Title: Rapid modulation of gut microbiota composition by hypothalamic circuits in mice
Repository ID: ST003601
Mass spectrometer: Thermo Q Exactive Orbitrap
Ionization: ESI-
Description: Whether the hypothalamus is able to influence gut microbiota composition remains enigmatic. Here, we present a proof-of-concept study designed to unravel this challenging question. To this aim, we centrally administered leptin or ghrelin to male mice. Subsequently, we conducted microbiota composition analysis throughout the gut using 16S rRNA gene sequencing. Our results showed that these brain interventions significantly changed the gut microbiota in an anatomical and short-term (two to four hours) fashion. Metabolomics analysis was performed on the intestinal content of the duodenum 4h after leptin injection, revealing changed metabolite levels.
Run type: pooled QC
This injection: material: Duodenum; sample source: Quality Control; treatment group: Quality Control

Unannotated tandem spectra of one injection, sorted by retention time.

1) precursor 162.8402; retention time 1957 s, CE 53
61.988/1.000
69.961/0.026
104.938/0.026
125.162/0.028
162.841/0.188

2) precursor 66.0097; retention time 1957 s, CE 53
55.873/0.012
66.010/1.000

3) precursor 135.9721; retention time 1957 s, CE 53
61.988/1.000
73.041/0.054
74.079/0.052
91.991/0.125
135.973/0.157

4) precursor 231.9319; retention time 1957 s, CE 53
61.988/1.000
67.287/0.062
91.563/0.080
99.927/0.263
115.798/0.070

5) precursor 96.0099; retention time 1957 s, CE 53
50.003/0.594
68.014/1.000
91.990/0.395
96.010/0.491

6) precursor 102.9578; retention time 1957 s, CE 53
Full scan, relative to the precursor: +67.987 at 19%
52.413/0.465
59.014/0.833
59.692/0.371
59.772/0.435
61.989/1.000
63.351/0.416
73.904/0.454
84.324/0.435
87.373/0.511

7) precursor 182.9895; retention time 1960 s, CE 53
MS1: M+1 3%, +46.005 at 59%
68.996/1.000
112.987/0.272

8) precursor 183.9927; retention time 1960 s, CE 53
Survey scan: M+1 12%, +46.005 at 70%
51.079/0.023
68.996/1.000
69.999/0.481
91.991/0.040
112.987/0.089
113.990/0.245
116.130/0.026
159.958/0.027

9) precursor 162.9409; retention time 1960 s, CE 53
60.994/0.023
61.988/1.000
102.928/0.023
112.937/0.031
132.120/0.026
139.920/0.024

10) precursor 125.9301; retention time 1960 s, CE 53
65.999/0.496
85.969/0.266
91.991/0.383
118.151/0.259
125.930/1.000

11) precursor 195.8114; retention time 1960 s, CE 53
53.064/0.387
61.988/0.515
66.002/0.457
91.992/0.500
150.157/0.480
151.099/0.432
160.844/1.000

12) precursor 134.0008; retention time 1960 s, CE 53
58.656/0.575
59.255/0.434
81.507/0.575
96.588/0.510
98.580/0.553
102.879/0.528
103.548/0.532
107.038/1.000
121.497/0.603
127.500/0.567

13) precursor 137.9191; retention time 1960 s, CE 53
56.292/0.107
58.300/0.119
61.988/1.000
65.999/0.162
67.078/0.115
97.193/0.154
99.414/0.125

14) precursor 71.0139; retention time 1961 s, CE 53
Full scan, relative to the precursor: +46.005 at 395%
53.050/0.146
64.296/0.146
71.014/1.000

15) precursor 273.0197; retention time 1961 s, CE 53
68.996/0.975
82.103/0.401
91.992/1.000
136.012/0.484

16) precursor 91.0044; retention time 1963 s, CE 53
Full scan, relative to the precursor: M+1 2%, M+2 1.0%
55.973/0.743
61.074/1.000
61.999/0.828
63.936/0.796
68.100/0.905
70.065/0.843
84.977/0.889
86.062/0.896
89.088/0.963

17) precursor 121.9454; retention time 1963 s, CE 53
61.988/1.000
66.934/0.026
91.994/0.029
105.113/0.025

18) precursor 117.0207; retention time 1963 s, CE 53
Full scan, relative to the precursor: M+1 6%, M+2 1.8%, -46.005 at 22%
73.030/1.000
99.927/0.403
111.874/0.109
117.021/0.241

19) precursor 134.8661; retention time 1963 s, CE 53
65.015/0.130
66.010/0.069
91.989/0.071
91.994/0.101
92.026/0.294
134.867/1.000

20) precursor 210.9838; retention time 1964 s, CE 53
77.404/0.698
79.971/0.746
108.234/0.888
137.775/0.831
141.395/1.000
192.083/0.988

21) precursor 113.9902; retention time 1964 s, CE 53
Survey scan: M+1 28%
68.996/0.768
69.999/1.000
91.989/0.528
91.994/0.652

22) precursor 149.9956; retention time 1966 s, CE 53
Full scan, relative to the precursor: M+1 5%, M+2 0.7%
50.699/0.129
65.754/0.139
68.344/0.132
101.500/0.161
106.006/0.571
143.539/0.158
149.996/1.000

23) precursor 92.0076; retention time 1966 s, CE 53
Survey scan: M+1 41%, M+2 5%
55.795/0.940
78.911/1.000

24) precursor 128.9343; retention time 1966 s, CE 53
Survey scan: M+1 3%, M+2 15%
71.796/0.112
77.730/0.112
84.944/1.000
86.537/0.104
112.347/0.112
118.247/0.111

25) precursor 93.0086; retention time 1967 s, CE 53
64.007/0.284
65.014/1.000
65.999/0.209
93.010/0.951

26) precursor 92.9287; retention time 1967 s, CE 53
54.054/0.193
62.088/0.223
64.007/0.470
65.015/1.000
65.999/0.334
92.929/0.771

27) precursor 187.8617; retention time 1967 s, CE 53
61.988/1.000
84.073/0.096
86.068/0.102
91.992/0.134
127.071/0.108
141.869/0.638
142.831/0.106
159.881/0.396
179.795/0.105

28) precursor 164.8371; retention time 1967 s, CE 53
61.988/1.000
91.993/0.394
148.155/0.340
164.838/0.763

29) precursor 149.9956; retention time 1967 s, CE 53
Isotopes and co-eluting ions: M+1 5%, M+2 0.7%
65.169/0.564
69.821/0.654
74.223/0.592
80.197/0.658
85.508/0.652
86.497/0.667
92.929/1.000

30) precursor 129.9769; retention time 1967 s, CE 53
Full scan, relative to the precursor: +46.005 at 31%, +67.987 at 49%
61.988/1.000
82.096/0.152
91.989/0.135
126.039/0.176
